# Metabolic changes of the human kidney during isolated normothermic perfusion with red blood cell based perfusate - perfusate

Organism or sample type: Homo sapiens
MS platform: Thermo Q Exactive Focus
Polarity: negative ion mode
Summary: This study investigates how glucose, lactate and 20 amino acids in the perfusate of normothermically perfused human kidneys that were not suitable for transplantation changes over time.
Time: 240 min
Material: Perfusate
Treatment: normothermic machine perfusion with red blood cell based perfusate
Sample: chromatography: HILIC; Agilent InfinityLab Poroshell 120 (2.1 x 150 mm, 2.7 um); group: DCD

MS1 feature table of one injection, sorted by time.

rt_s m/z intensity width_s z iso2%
1378 160.935 3.7e4 50 - -
1378 136.863 3.4e4 88 - -
1379 221.104 1.7e5 116 - -
1379 210.088 1.3e5 124 - -
1379 161.913 1.1e5 102 - -
1379 135.093 9.3e4 110 - -
1379 125.900 3.1e4 8 - -
1379 96.977 1.0e5 3 - -
1380 141.011 3.3e4 2 - -
1380 145.077 1.0e5 143 - -
1380 201.122 6.1e4 180 - -
1380 333.131 2.9e4 86 - -
1390 96.977 3.1e4 5 - -
1397 76.970 4.4e4 4 - -
1414 276.931 5.7e4 21 - -
1417 322.055 1.2e5 32 1 39
1421 133.066 1.7e5 20 - -
1422 96.977 5.4e4 32 - -
1422 357.937 4.3e4 24 - -
1423 147.946 4.0e4 24 - -
1423 394.867 3.1e4 21 1 -
1424 114.936 9.9e4 12 - -
1424 217.854 1.8e5 20 1 3
1424 95.980 8.4e4 51 - -
1424 76.970 6.5e4 29 - -
1424 81.046 4.9e4 42 1 -
1424 316.890 4.5e4 21 - -
1424 295.831 4.4e4 19 - -
1424 218.852 3.9e4 20 - -
1424 221.874 3.9e4 18 - -
1424 232.924 3.3e4 2 - -
1424 339.927 3.2e4 25 1 -
1425 149.108 1.6e5 47 1 -
1425 214.859 7.3e4 20 - -
1425 158.939 5.7e4 21 - -
1425 123.902 5.6e4 17 - -
1425 160.935 5.4e4 22 - -
1426 114.934 1.9e5 21 - -
1426 404.014 1.5e5 21 - -
1426 294.831 1.5e5 20 - -
1426 118.927 1.3e5 21 1 -
1428 316.779 5.2e4 14 - -
1429 405.015 3.6e4 20 - -
1438 219.175 1.8e5 49 - -
1438 76.970 6.2e4 13 - -
1438 96.977 5.4e4 17 - -
1438 101.061 6.3e4 24 - -
1438 86.025 4.1e4 4 - -
1438 243.066 3.4e4 4 - -
1439 305.082 2.0e5 4 1 8
1439 151.040 1.4e5 4 1 -
1439 229.050 1.3e5 4 1 -
1439 162.914 1.1e5 18 - -
1439 187.051 1.1e5 51 - -
1439 137.024 9.6e4 4 1 -
1439 87.045 7.4e4 22 - -
1439 197.061 5.2e4 4 1 -
1439 397.108 4.3e4 4 1 -
1439 101.981 3.6e4 22 - -
1439 289.087 3.5e4 4 - -
1439 227.071 3.4e4 4 - -
1439 381.113 3.3e4 4 1 -
1439 149.061 3.2e4 4 - -
1439 123.056 5.8e4 24 - -
1439 115.076 4.2e4 25 - -
1439 118.030 3.8e4 3 - -
1439 106.041 3.4e4 7 - -
1440 136.892 2.3e5 20 - -
1440 201.906 1.2e5 20 - -
1440 135.895 7.9e4 21 - -
1440 109.041 7.6e4 24 - -
1440 83.025 6.7e4 7 - -
1440 152.035 4.8e4 26 - -
1440 132.900 4.3e4 20 - -
1440 123.989 2.9e4 11 - -
1440 220.179 2.9e4 41 - -
1440 244.897 2.6e5 4 - -
1440 245.895 1.8e5 2 - -
1440 86.000 1.6e5 5 - -
1440 173.957 8.9e4 2 - -
1440 154.947 8.7e4 2 - -
1440 138.013 7.3e4 27 - -
1440 272.883 7.3e4 10 - -
1440 89.024 7.0e4 29 - -
1440 232.979 6.5e4 3 - -
1440 121.031 6.3e4 3 - -
1440 364.055 5.1e4 2 - -
1440 174.955 4.7e4 2 - -
1440 84.009 4.5e4 21 - -
1440 112.985 4.1e4 28 - -
1440 434.052 3.6e4 7 - -
1440 138.019 4.5e4 8 - -
1441 162.914 2.6e5 3 1 -
1441 115.921 1.3e5 4 - -
1441 281.983 6.0e4 4 - -
1441 163.912 5.8e4 5 - -
1441 177.908 5.2e4 4 - -
1442 105.989 2.1e5 3 - -
1442 111.020 2.0e5 3 - -
1442 159.919 1.1e5 5 - -
1442 284.958 9.7e4 3 - -
1442 257.939 6.7e4 5 - -
1442 166.014 4.4e4 4 - -
